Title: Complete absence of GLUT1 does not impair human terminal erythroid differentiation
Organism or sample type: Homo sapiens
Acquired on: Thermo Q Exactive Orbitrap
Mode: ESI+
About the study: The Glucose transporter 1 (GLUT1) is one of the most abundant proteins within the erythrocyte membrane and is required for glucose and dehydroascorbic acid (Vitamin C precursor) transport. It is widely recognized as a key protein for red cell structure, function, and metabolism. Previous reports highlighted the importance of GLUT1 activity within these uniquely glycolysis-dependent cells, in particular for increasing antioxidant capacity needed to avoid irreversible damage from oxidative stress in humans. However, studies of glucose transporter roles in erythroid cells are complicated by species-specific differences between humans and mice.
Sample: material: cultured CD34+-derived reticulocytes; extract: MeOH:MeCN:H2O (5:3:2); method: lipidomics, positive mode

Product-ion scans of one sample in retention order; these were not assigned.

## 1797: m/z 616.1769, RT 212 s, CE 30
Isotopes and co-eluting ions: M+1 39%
BEGIN PEAKS
92.1036 793
104.1375 343
153.9770 397
467.4718 378
616.1775 999
END PEAKS

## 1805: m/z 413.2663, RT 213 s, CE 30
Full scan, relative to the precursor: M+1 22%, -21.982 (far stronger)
BEGIN PEAKS
59.0611 429
74.9563 255
92.1040 379
121.0881 293
161.0961 276
191.1063 999
413.2680 651
END PEAKS

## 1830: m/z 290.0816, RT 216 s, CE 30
BEGIN PEAKS
51.9236 33
57.0291 34
71.0801 40
89.0033 32
89.1126 36
92.1012 115
112.0289 38
145.9671 63
169.0858 118
187.9769 236
205.9875 999
219.8991 44
242.2484 48
246.0196 116
END PEAKS

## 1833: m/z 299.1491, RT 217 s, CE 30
BEGIN PEAKS
91.0549 243
135.0806 161
202.8275 151
225.1268 999
END PEAKS

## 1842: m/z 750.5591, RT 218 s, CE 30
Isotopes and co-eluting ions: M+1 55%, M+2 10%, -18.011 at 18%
BEGIN PEAKS
68.0666 190
80.9918 165
88.1127 999
93.0121 181
137.9403 216
154.8252 229
473.9963 223
576.9405 196
END PEAKS

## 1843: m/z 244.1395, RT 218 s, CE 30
BEGIN PEAKS
56.0492 98
92.1005 246
101.0085 318
101.9502 217
107.1084 133
119.0191 999
137.0296 370
142.0347 657
151.0799 114
160.0450 179
161.0656 944
179.0762 458
END PEAKS

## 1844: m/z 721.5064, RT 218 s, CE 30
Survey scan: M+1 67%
BEGIN PEAKS
50.9939 119
53.9095 150
59.0612 999
117.9155 142
159.9062 152
162.1012 149
388.1923 157
END PEAKS

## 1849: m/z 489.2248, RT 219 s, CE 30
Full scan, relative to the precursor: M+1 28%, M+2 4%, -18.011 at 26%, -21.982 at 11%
BEGIN PEAKS
59.0613 309
88.1127 170
92.1026 206
132.8619 176
255.1169 187
356.3044 152
489.2225 999
END PEAKS

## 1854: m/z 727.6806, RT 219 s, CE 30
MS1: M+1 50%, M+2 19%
BEGIN PEAKS
54.9560 225
82.9610 263
171.0138 999
408.9345 315
427.1642 302
454.1721 342
557.4000 313
572.4481 339
662.8398 334
END PEAKS

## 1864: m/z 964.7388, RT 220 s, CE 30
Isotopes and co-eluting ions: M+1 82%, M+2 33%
BEGIN PEAKS
92.1042 999
120.9252 268
155.1204 280
177.1623 271
END PEAKS

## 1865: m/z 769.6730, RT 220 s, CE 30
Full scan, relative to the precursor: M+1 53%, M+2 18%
BEGIN PEAKS
55.0553 268
92.1013 999
92.1072 575
110.1009 301
184.0728 476
525.6216 389
721.8420 379
END PEAKS

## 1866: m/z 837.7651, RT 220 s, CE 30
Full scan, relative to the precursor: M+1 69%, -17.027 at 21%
BEGIN PEAKS
59.0613 999
62.4124 299
68.8529 289
197.5190 374
201.2391 387
282.6569 426
END PEAKS

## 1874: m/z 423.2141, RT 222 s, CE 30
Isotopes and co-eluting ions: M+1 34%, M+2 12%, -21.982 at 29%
BEGIN PEAKS
92.0993 497
92.1049 999
140.0250 380
249.2282 379
372.7694 376
423.2104 810
END PEAKS

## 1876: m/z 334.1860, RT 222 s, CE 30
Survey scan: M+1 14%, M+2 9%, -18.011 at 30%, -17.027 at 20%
BEGIN PEAKS
52.2255 740
60.5665 643
84.3777 779
92.1017 999
101.8593 829
119.8108 806
END PEAKS

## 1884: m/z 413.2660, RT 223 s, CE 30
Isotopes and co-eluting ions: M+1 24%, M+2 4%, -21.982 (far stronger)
BEGIN PEAKS
57.0413 347
59.0613 601
79.9067 411
92.1024 615
102.8940 452
135.0799 480
175.1956 391
191.1064 999
281.3442 430
360.0789 412
413.2643 618
END PEAKS

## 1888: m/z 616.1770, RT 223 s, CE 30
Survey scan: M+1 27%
BEGIN PEAKS
92.1028 999
208.8819 965
469.2420 977
601.2495 839
616.1771 974
END PEAKS

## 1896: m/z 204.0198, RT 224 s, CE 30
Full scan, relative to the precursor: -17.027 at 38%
BEGIN PEAKS
51.9082 417
74.0376 478
92.1009 509
101.9240 502
162.0427 668
186.9936 602
187.9780 999
END PEAKS

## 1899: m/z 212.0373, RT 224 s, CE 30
BEGIN PEAKS
57.0260 508
146.9745 999
169.9906 754
END PEAKS

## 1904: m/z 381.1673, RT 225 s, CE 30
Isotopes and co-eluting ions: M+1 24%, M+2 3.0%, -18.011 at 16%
BEGIN PEAKS
67.0559 157
73.1033 165
92.1008 339
92.1067 347
189.8370 190
237.7934 189
280.9567 204
381.1660 999
END PEAKS

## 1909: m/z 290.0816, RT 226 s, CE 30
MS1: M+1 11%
BEGIN PEAKS
92.1032 94
127.0756 53
145.9664 43
152.0067 23
163.9773 40
169.0864 121
187.9770 210
205.9876 999
246.0185 144
248.0331 123
END PEAKS

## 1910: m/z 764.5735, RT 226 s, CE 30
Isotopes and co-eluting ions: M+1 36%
BEGIN PEAKS
89.1101 141
92.1028 189
102.1279 999
108.9741 150
211.1146 147
253.7746 160
275.7304 182
281.2667 183
616.6594 158
646.2847 179
END PEAKS

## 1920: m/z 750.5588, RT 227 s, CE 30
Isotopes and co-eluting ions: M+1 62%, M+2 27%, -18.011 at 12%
BEGIN PEAKS
61.0612 162
62.0320 163
66.9871 175
88.1126 999
89.1188 181
212.2155 217
591.7587 214
625.8514 215
END PEAKS

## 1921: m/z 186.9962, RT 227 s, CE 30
BEGIN PEAKS
52.0412 151
88.0221 222
98.9844 189
104.9927 999
121.8859 172
127.0153 188
127.0754 180
145.9666 549
149.8546 170
163.9772 759
END PEAKS

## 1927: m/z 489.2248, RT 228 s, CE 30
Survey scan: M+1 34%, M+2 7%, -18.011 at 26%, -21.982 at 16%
BEGIN PEAKS
54.9324 197
59.0612 562
92.1008 431
92.1057 325
319.9181 263
357.6975 338
395.4810 305
489.2220 999
END PEAKS

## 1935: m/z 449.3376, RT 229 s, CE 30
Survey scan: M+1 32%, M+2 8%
BEGIN PEAKS
59.0613 999
92.1029 353
108.9753 71
209.1181 140
END PEAKS

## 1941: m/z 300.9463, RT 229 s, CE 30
BEGIN PEAKS
66.9944 276
92.1034 999
136.9402 970
164.0856 411
194.8192 368
END PEAKS

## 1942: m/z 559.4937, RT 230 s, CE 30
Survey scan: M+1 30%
BEGIN PEAKS
155.0196 559
171.0142 999
207.0808 420
243.0606 446
323.3879 572
391.7717 481
438.3723 452
454.4192 544
475.3993 629
END PEAKS

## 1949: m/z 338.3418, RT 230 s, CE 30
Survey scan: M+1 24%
BEGIN PEAKS
57.0707 250
69.0706 358
81.0708 135
83.0862 228
92.0997 247
92.1052 284
95.0860 170
97.1015 265
100.0766 164
101.0599 121
103.0892 115
111.0802 124
256.2635 453
321.3148 266
338.3402 999
END PEAKS

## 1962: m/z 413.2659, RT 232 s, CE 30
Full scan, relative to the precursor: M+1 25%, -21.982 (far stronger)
BEGIN PEAKS
92.1024 357
98.9864 254
135.0802 428
191.1071 999
206.0636 221
END PEAKS

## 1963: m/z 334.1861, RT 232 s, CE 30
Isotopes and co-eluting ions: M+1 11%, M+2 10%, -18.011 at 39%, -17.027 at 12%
BEGIN PEAKS
69.0765 658
92.1046 999
97.0651 695
111.0446 663
130.8980 876
272.0428 681
END PEAKS

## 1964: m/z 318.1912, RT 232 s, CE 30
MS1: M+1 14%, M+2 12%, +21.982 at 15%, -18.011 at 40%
BEGIN PEAKS
62.9048 397
92.1013 999
123.1381 528
213.8288 481
END PEAKS

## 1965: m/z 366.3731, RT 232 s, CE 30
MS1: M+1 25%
BEGIN PEAKS
56.2315 272
56.6045 282
73.7651 317
74.7692 293
75.3601 302
148.0202 319
202.7461 350
284.2945 999
335.6279 330
366.3712 603
END PEAKS

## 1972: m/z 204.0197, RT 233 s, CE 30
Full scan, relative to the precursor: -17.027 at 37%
BEGIN PEAKS
61.6855 479
63.8798 518
76.1555 540
88.6120 565
90.6647 595
111.7257 677
120.0196 801
187.9771 999
END PEAKS

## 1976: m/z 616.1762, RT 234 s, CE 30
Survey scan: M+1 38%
BEGIN PEAKS
52.9386 785
56.9211 648
63.9425 865
170.8468 955
182.1875 933
280.0583 924
358.0925 990
461.5150 949
484.7068 999
END PEAKS

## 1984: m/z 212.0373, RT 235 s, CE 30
BEGIN PEAKS
92.1043 999
110.8703 322
146.9744 469
169.9905 543
END PEAKS

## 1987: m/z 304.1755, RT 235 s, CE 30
BEGIN PEAKS
50.4683 722
63.1074 806
98.7677 999
139.9809 856
157.3593 988
END PEAKS

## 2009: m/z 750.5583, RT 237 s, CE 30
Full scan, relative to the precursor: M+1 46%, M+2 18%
BEGIN PEAKS
88.1128 999
109.9597 216
188.1109 218
532.5396 219
583.7031 261
602.3274 236
END PEAKS

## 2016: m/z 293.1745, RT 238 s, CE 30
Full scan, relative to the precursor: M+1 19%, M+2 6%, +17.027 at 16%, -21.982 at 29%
BEGIN PEAKS
50.9367 112
57.0188 120
65.0643 157
83.9203 139
92.1045 166
108.0761 143
209.1178 174
233.8857 143
237.1133 231
255.9955 157
293.1734 999
END PEAKS

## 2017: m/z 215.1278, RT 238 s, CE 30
BEGIN PEAKS
83.0860 866
85.0647 890
123.0808 999
215.1255 959
END PEAKS

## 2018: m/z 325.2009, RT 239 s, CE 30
BEGIN PEAKS
71.0730 96
92.1010 110
109.1006 110
284.2945 999
END PEAKS

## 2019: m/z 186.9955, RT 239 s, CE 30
BEGIN PEAKS
83.0173 153
98.9845 187
104.9927 999
109.0651 205
119.1062 182
127.9563 255
145.9664 628
157.1685 174
163.9770 782
END PEAKS

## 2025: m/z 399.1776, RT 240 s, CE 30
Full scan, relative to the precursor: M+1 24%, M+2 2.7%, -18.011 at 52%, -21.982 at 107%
BEGIN PEAKS
59.0613 197
89.9100 87
96.1315 85
129.0556 103
399.1765 999
END PEAKS

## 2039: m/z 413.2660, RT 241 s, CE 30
BEGIN PEAKS
59.0612 387
82.8718 292
92.1026 502
114.9340 305
117.9830 379
135.0804 691
191.1068 999
END PEAKS

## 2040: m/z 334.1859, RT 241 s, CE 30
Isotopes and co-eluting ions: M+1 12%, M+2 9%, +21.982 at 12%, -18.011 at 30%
BEGIN PEAKS
51.3558 637
52.7344 645
61.3549 867
79.9325 918
92.1033 942
122.2503 845
159.7690 999
213.0359 868
END PEAKS

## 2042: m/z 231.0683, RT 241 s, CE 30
BEGIN PEAKS
64.4276 583
88.5210 583
92.7073 624
153.0892 805
191.0605 717
206.9886 999
END PEAKS

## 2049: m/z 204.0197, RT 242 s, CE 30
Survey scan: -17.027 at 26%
BEGIN PEAKS
120.0205 647
181.0271 500
187.9773 999
END PEAKS

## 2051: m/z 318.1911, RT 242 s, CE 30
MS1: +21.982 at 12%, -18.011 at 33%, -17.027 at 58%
BEGIN PEAKS
55.5593 656
73.8448 739
92.1030 900
113.7271 999
118.5418 734
124.1749 685
124.4771 862
268.5414 839
END PEAKS

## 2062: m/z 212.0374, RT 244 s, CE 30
BEGIN PEAKS
54.9015 512
59.9046 474
67.0364 581
92.0997 622
92.1049 726
113.0478 440
119.8415 574
146.9748 999
169.9897 907
END PEAKS

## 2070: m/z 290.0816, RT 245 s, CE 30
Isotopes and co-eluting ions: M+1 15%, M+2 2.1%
BEGIN PEAKS
92.1033 28
127.9562 24
145.9662 52
163.9769 40
169.0859 60
169.9667 33
187.9768 234
205.9875 999
227.1270 23
246.0188 101
248.0349 52
END PEAKS

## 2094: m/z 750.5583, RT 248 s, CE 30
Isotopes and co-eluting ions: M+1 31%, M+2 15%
BEGIN PEAKS
62.9395 201
88.1126 999
135.9875 218
235.1659 223
525.3175 247
END PEAKS

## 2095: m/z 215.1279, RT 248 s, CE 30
BEGIN PEAKS
50.5313 496
63.2782 590
92.1010 712
98.9844 999
115.4629 590
215.1253 864
END PEAKS
